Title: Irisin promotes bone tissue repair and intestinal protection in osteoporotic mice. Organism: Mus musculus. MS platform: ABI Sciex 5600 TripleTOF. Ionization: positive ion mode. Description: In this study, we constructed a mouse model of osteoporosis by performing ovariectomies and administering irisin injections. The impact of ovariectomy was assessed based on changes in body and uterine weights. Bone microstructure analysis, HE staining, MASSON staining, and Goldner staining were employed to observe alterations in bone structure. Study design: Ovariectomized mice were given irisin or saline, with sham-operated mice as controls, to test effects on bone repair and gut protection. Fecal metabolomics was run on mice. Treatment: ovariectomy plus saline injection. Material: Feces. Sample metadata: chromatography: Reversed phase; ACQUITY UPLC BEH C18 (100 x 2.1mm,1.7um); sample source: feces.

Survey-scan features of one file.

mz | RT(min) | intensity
158.9616 | 0.48 | 9.6e6
99.0842 | 0.49 | 9.6e5
146.1653 | 0.54 | 7.9e6
183.0504 | 0.56 | 1.6e6
203.5637 | 0.57 | 2.2e6
119.0859 | 0.57 | 9.6e5
99.0446 | 0.59 | 1.2e6
217.9895 | 0.59 | 1.1e6
244.9474 | 0.59 | 1.0e6
255.9391 | 0.60 | 3.2e6
187.1262 | 0.61 | 2.6e6
144.9922 | 0.61 | 9.4e5
146.1092 | 0.61 | 9.0e5
83.0361 | 0.62 | 6.2e6
123.0353 | 0.62 | 1.9e6
84.0348 | 0.62 | 1.9e6
192.0947 | 0.62 | 1.1e6
119.0360 | 0.62 | 1.1e6
240.9534 | 0.63 | 3.2e6
383.9297 | 0.63 | 2.6e6
225.9926 | 0.63 | 2.6e6
384.9257 | 0.63 | 2.5e6
114.0221 | 0.63 | 2.0e6
151.0456 | 0.63 | 1.7e6
426.9543 | 0.63 | 1.5e6
91.0248 | 0.63 | 1.4e6
185.0662 | 0.63 | 1.4e6
115.0118 | 0.63 | 1.3e6
469.9152 | 0.63 | 1.2e6
183.6234 | 0.63 | 1.1e6
231.1082 | 0.63 | 1.1e6
159.0140 | 0.63 | 1.0e6
168.0509 | 0.63 | 9.0e5
268.9483 | 0.64 | 9.4e6
143.9970 | 0.64 | 8.8e6
164.0671 | 0.64 | 7.4e6
423.9552 | 0.64 | 6.3e6
268.0147 | 0.64 | 6.1e6
86.0970 | 0.64 | 4.3e6
382.9285 | 0.64 | 4.1e6
269.9490 | 0.64 | 3.7e6
75.0329 | 0.64 | 3.4e6
92.5228 | 0.64 | 3.2e6
130.5220 | 0.64 | 3.0e6
93.0393 | 0.64 | 2.9e6
99.0427 | 0.64 | 2.7e6
398.9064 | 0.64 | 2.6e6
112.0594 | 0.64 | 2.2e6
129.9793 | 0.64 | 2.2e6
165.0512 | 0.64 | 2.2e6
353.9474 | 0.64 | 2.0e6
138.0275 | 0.64 | 1.9e6
131.0762 | 0.64 | 1.8e6
312.9206 | 0.64 | 1.8e6
214.0050 | 0.64 | 1.7e6
226.6341 | 0.64 | 1.7e6
195.0618 | 0.64 | 1.6e6
284.0217 | 0.64 | 1.6e6
261.0060 | 0.64 | 1.5e6
242.9510 | 0.64 | 1.5e6
90.0459 | 0.64 | 1.4e6
217.6289 | 0.64 | 1.3e6
254.5619 | 0.64 | 1.3e6
241.9543 | 0.64 | 1.3e6
397.9581 | 0.64 | 1.2e6
339.9673 | 0.64 | 1.2e6
78.0375 | 0.64 | 1.2e6
97.0508 | 0.64 | 1.2e6
372.9444 | 0.64 | 1.2e6
584.8929 | 0.64 | 1.1e6
88.9531 | 0.64 | 1.1e6
180.6104 | 0.64 | 1.1e6
271.9467 | 0.64 | 1.1e6
106.0381 | 0.64 | 1.0e6
103.1234 | 0.64 | 1.0e6
158.0121 | 0.64 | 9.9e5
582.8942 | 0.64 | 9.7e5
114.9880 | 0.64 | 9.7e5
252.1638 | 0.64 | 9.6e5
117.0663 | 0.64 | 9.5e5
118.5661 | 0.64 | 9.3e5
123.5674 | 0.64 | 9.1e5
153.0606 | 0.64 | 8.9e5
118.0352 | 0.65 | 6.9e6
122.5686 | 0.65 | 6.6e6
145.6075 | 0.65 | 5.4e6
146.0300 | 0.65 | 5.0e6
101.0279 | 0.65 | 4.3e6
156.0143 | 0.65 | 4.2e6
102.9707 | 0.65 | 4.2e6
140.5260 | 0.65 | 3.0e6
127.0029 | 0.65 | 2.8e6
470.2715 | 0.65 | 2.1e6
202.1315 | 0.65 | 1.8e6
91.0452 | 0.65 | 1.6e6
496.9090 | 0.65 | 1.6e6
105.0169 | 0.65 | 1.4e6
183.6052 | 0.65 | 1.4e6
99.0512 | 0.65 | 1.4e6
114.0404 | 0.65 | 1.3e6
243.9600 | 0.65 | 1.2e6
178.6129 | 0.65 | 1.2e6
79.5162 | 0.65 | 1.1e6
583.8952 | 0.65 | 1.1e6
122.5735 | 0.65 | 1.0e6
113.0399 | 0.65 | 1.0e6
138.5109 | 0.65 | 1.0e6
182.0664 | 0.65 | 9.5e5
91.0281 | 0.66 | 9.0e6
105.0037 | 0.66 | 8.6e6
99.5316 | 0.66 | 8.4e6
98.5506 | 0.66 | 8.3e6
257.9776 | 0.66 | 8.2e6
198.9403 | 0.66 | 7.6e6
89.5454 | 0.66 | 6.5e6
169.0461 | 0.66 | 5.9e6
119.0142 | 0.66 | 5.7e6
286.9589 | 0.66 | 5.6e6
79.0185 | 0.66 | 5.5e6
87.5347 | 0.66 | 4.9e6
208.0821 | 0.66 | 4.1e6
245.9951 | 0.66 | 3.7e6
310.9756 | 0.66 | 3.1e6
227.9845 | 0.66 | 3.0e6
142.0351 | 0.66 | 3.0e6
400.9395 | 0.66 | 2.9e6
103.5483 | 0.66 | 2.6e6
288.9562 | 0.66 | 2.5e6
103.5427 | 0.66 | 2.4e6
337.9698 | 0.66 | 2.3e6
98.0529 | 0.66 | 2.3e6
287.9596 | 0.66 | 2.0e6
107.0400 | 0.66 | 1.9e6
102.5360 | 0.66 | 1.9e6
468.9143 | 0.66 | 1.8e6
108.9626 | 0.66 | 1.8e6
92.5421 | 0.66 | 1.7e6
111.5610 | 0.66 | 1.7e6
244.1296 | 0.66 | 1.7e6
120.0328 | 0.66 | 1.6e6
95.5427 | 0.66 | 1.5e6
91.5244 | 0.66 | 1.5e6
119.5146 | 0.66 | 1.4e6
138.1027 | 0.66 | 1.4e6
136.6022 | 0.66 | 1.3e6
117.9978 | 0.66 | 1.2e6
354.9335 | 0.66 | 1.2e6
132.9984 | 0.66 | 1.2e6
440.9191 | 0.66 | 1.2e6
338.9707 | 0.66 | 1.1e6
122.0528 | 0.66 | 9.3e5
139.0979 | 0.66 | 9.3e5
182.9628 | 0.67 | 9.1e6
251.1606 | 0.67 | 6.9e6
309.9749 | 0.67 | 6.5e6
280.9935 | 0.67 | 6.0e6
95.5460 | 0.67 | 5.5e6
170.0413 | 0.67 | 4.6e6
424.9562 | 0.67 | 4.4e6
129.0148 | 0.67 | 4.2e6
425.9526 | 0.67 | 4.1e6
270.9456 | 0.67 | 4.0e6
161.0297 | 0.67 | 3.3e6
184.9602 | 0.67 | 3.1e6
140.0277 | 0.67 | 2.8e6
395.9602 | 0.67 | 2.8e6
311.9720 | 0.67 | 2.7e6
269.0111 | 0.67 | 2.7e6
128.5197 | 0.67 | 2.6e6
119.0494 | 0.67 | 2.4e6
183.9633 | 0.67 | 2.3e6
129.1024 | 0.67 | 2.2e6
125.5301 | 0.67 | 2.0e6
78.5296 | 0.67 | 2.0e6
401.9404 | 0.67 | 2.0e6
284.9259 | 0.67 | 1.9e6
120.0130 | 0.67 | 1.8e6
160.1811 | 0.67 | 1.8e6
402.9370 | 0.67 | 1.7e6
90.0374 | 0.67 | 1.7e6
234.9615 | 0.67 | 1.6e6
396.9614 | 0.67 | 1.6e6
99.5494 | 0.67 | 1.6e6
470.9123 | 0.67 | 1.5e6
192.0621 | 0.67 | 1.5e6
385.9273 | 0.67 | 1.5e6
271.0580 | 0.67 | 1.3e6
168.0165 | 0.67 | 1.3e6
237.0210 | 0.67 | 1.3e6
98.0348 | 0.67 | 1.2e6
139.0181 | 0.67 | 1.1e6
172.0457 | 0.67 | 1.1e6
497.9097 | 0.67 | 1.0e6
118.0375 | 0.67 | 1.0e6
292.2234 | 0.67 | 9.8e5
111.5626 | 0.67 | 9.6e5
256.1296 | 0.67 | 9.5e5
369.1776 | 0.69 | 2.6e6
215.0881 | 0.69 | 2.6e6
279.1555 | 0.69 | 2.5e6
136.0082 | 0.69 | 2.3e6
123.0459 | 0.69 | 2.2e6
373.2450 | 0.69 | 2.1e6
92.5408 | 0.69 | 1.8e6
168.0771 | 0.69 | 1.7e6
295.1504 | 0.69 | 1.7e6
147.5161 | 0.69 | 1.6e6
471.2190 | 0.69 | 1.3e6
180.0869 | 0.69 | 1.3e6
214.9179 | 0.69 | 1.2e6
183.0619 | 0.69 | 1.2e6
301.0736 | 0.69 | 1.1e6
159.0505 | 0.69 | 1.1e6
131.5208 | 0.69 | 1.0e6
400.9039 | 0.69 | 9.6e5
121.0687 | 0.69 | 9.0e5
156.0770 | 0.70 | 4.4e6
339.1668 | 0.70 | 3.5e6
133.0973 | 0.70 | 3.0e6
174.1967 | 0.70 | 1.9e6
166.0714 | 0.70 | 1.7e6
185.1151 | 0.70 | 1.3e6
254.9872 | 0.71 | 7.2e6
231.9713 | 0.71 | 5.1e6
229.9383 | 0.71 | 2.7e6
213.9606 | 0.71 | 1.7e6
317.0208 | 0.71 | 1.2e6
247.9488 | 0.71 | 1.1e6
291.9769 | 0.71 | 1.0e6
218.1868 | 0.71 | 1.0e6
270.9650 | 0.71 | 1.0e6
299.9462 | 0.71 | 1.0e6
268.9611 | 0.71 | 9.8e5
174.0250 | 0.71 | 9.5e5
141.0066 | 0.72 | 8.0e6
117.9908 | 0.72 | 2.1e6
99.9804 | 0.72 | 1.5e6
159.0173 | 0.72 | 1.3e6
182.0334 | 0.72 | 1.2e6
250.9504 | 0.72 | 1.1e6
334.9119 | 0.72 | 1.0e6
115.5261 | 0.72 | 9.2e5
266.9240 | 0.72 | 9.2e5
330.2028 | 0.73 | 2.2e6
144.0144 | 0.73 | 1.4e6
360.2133 | 0.73 | 1.3e6
124.5314 | 0.73 | 1.1e6
189.0183 | 0.73 | 9.3e5
122.9248 | 0.74 | 9.3e6
245.2341 | 0.74 | 3.5e6
156.1498 | 0.74 | 3.3e6
317.1154 | 0.74 | 1.2e6
204.9574 | 0.74 | 1.1e6
320.2184 | 0.74 | 1.0e6
220.9311 | 0.74 | 9.7e5
83.0392 | 0.75 | 4.3e6
96.9223 | 0.75 | 4.2e6
236.9053 | 0.75 | 3.2e6
216.0358 | 0.75 | 2.4e6
169.0948 | 0.75 | 2.3e6
304.8927 | 0.75 | 2.2e6
90.9772 | 0.75 | 2.1e6
210.1580 | 0.75 | 1.9e6
320.8668 | 0.75 | 1.6e6
116.8911 | 0.75 | 1.6e6
288.9189 | 0.75 | 1.5e6
98.9192 | 0.75 | 1.4e6
263.9735 | 0.75 | 1.2e6
180.0120 | 0.75 | 1.2e6
294.8640 | 0.75 | 1.1e6
134.0691 | 0.75 | 9.2e5
158.0300 | 0.76 | 4.1e6
264.8450 | 0.76 | 4.1e6
350.2291 | 0.76 | 3.2e6
124.9228 | 0.76 | 2.7e6
201.9340 | 0.76 | 2.7e6
226.1320 | 0.76 | 2.6e6
274.8738 | 0.76 | 2.5e6
189.1600 | 0.76 | 2.4e6
190.9123 | 0.76 | 2.2e6
258.9000 | 0.76 | 2.2e6
266.8424 | 0.76 | 2.1e6
185.9602 | 0.76 | 1.8e6
207.0511 | 0.76 | 1.7e6
206.8863 | 0.76 | 1.6e6
248.8710 | 0.76 | 1.5e6
253.9915 | 0.76 | 1.5e6
275.9737 | 0.76 | 1.5e6
106.9509 | 0.76 | 1.3e6
242.9259 | 0.76 | 1.3e6
291.9475 | 0.76 | 1.2e6
223.0251 | 0.76 | 1.2e6
238.0176 | 0.76 | 1.1e6
151.9512 | 0.76 | 1.1e6
279.9474 | 0.76 | 9.5e5
165.9670 | 0.77 | 9.3e6
149.9929 | 0.77 | 6.8e6
134.0190 | 0.77 | 3.6e6
218.0430 | 0.77 | 3.1e6
229.9806 | 0.77 | 2.8e6
211.0567 | 0.77 | 2.1e6
202.0479 | 0.77 | 1.8e6
213.0753 | 0.77 | 1.4e6
296.0659 | 0.77 | 1.4e6
185.0691 | 0.77 | 1.3e6
167.9651 | 0.77 | 1.2e6
181.9618 | 0.77 | 1.2e6
199.0567 | 0.77 | 1.1e6
380.0955 | 0.77 | 1.0e6
232.0587 | 0.77 | 1.0e6
106.5480 | 0.77 | 9.8e5
262.0691 | 0.79 | 1.0e7
207.9986 | 0.79 | 8.8e6
223.9726 | 0.79 | 7.6e6
243.1837 | 0.79 | 6.3e6
236.0411 | 0.79 | 5.1e6
252.0151 | 0.79 | 4.8e6
319.1505 | 0.79 | 4.5e6
245.9546 | 0.79 | 4.3e6
249.0460 | 0.79 | 4.2e6
195.9775 | 0.79 | 3.2e6
180.0036 | 0.79 | 3.1e6
192.0246 | 0.79 | 2.6e6
261.9287 | 0.79 | 1.9e6
242.1867 | 0.79 | 1.2e6
225.9706 | 0.79 | 1.2e6
241.0089 | 0.79 | 1.0e6
140.0683 | 0.80 | 5.9e6
105.1044 | 0.80 | 2.7e6
200.0685 | 0.80 | 2.6e6
131.5423 | 0.80 | 2.5e6
246.0955 | 0.80 | 2.2e6
347.1220 | 0.80 | 2.1e6
279.0482 | 0.80 | 1.9e6
186.0165 | 0.80 | 1.8e6
370.0515 | 0.80 | 1.6e6
163.9780 | 0.80 | 1.3e6
220.0672 | 0.80 | 1.3e6
276.0485 | 0.80 | 1.3e6
241.1065 | 0.80 | 1.2e6
76.0764 | 0.80 | 1.0e6
164.0296 | 0.80 | 9.0e5
175.0579 | 0.80 | 9.0e5
303.1554 | 0.81 | 8.4e6
422.1063 | 0.81 | 8.4e6
293.0635 | 0.81 | 8.1e6
136.0482 | 0.81 | 6.8e6
202.1916 | 0.81 | 6.2e6
127.0503 | 0.81 | 6.0e6
154.0588 | 0.81 | 5.5e6
365.1057 | 0.81 | 4.8e6
290.0642 | 0.81 | 4.8e6
233.0635 | 0.81 | 4.7e6
176.0085 | 0.81 | 4.2e6
150.0063 | 0.81 | 4.0e6
191.9825 | 0.81 | 3.8e6
287.2101 | 0.81 | 3.0e6
172.0310 | 0.81 | 2.7e6
333.1660 | 0.81 | 2.6e6
204.0093 | 0.81 | 2.4e6
359.1926 | 0.81 | 2.3e6
160.0344 | 0.81 | 1.6e6
389.2033 | 0.81 | 1.4e6
242.1615 | 0.81 | 1.3e6
301.0802 | 0.81 | 1.3e6
386.0256 | 0.81 | 1.2e6
350.0848 | 0.81 | 1.2e6
185.0326 | 0.81 | 1.0e6
315.0954 | 0.81 | 1.0e6
198.0851 | 0.82 | 9.4e6
122.0714 | 0.82 | 8.3e6
161.0295 | 0.82 | 7.0e6
161.0921 | 0.82 | 6.8e6
87.5347 | 0.82 | 5.6e6
144.0477 | 0.82 | 3.1e6
277.0897 | 0.82 | 2.7e6
115.0369 | 0.82 | 2.6e6
171.0765 | 0.82 | 2.6e6
184.0457 | 0.82 | 2.4e6
144.1259 | 0.82 | 2.3e6
274.0907 | 0.82 | 2.3e6
290.0725 | 0.82 | 2.2e6
304.0797 | 0.82 | 2.1e6
376.1118 | 0.82 | 2.1e6
320.0746 | 0.82 | 2.1e6
213.0640 | 0.82 | 2.0e6
334.0904 | 0.82 | 1.8e6
406.1320 | 0.82 | 1.7e6
117.0680 | 0.82 | 1.5e6
178.1074 | 0.82 | 1.4e6
360.1382 | 0.82 | 1.3e6
188.0354 | 0.82 | 1.3e6
146.0813 | 0.83 | 7.4e6
219.0978 | 0.83 | 7.2e6
183.1129 | 0.83 | 7.2e6
133.5612 | 0.83 | 6.9e6
375.1764 | 0.83 | 6.4e6
149.1305 | 0.83 | 6.2e6
351.0692 | 0.83 | 5.7e6
113.0713 | 0.83 | 4.1e6
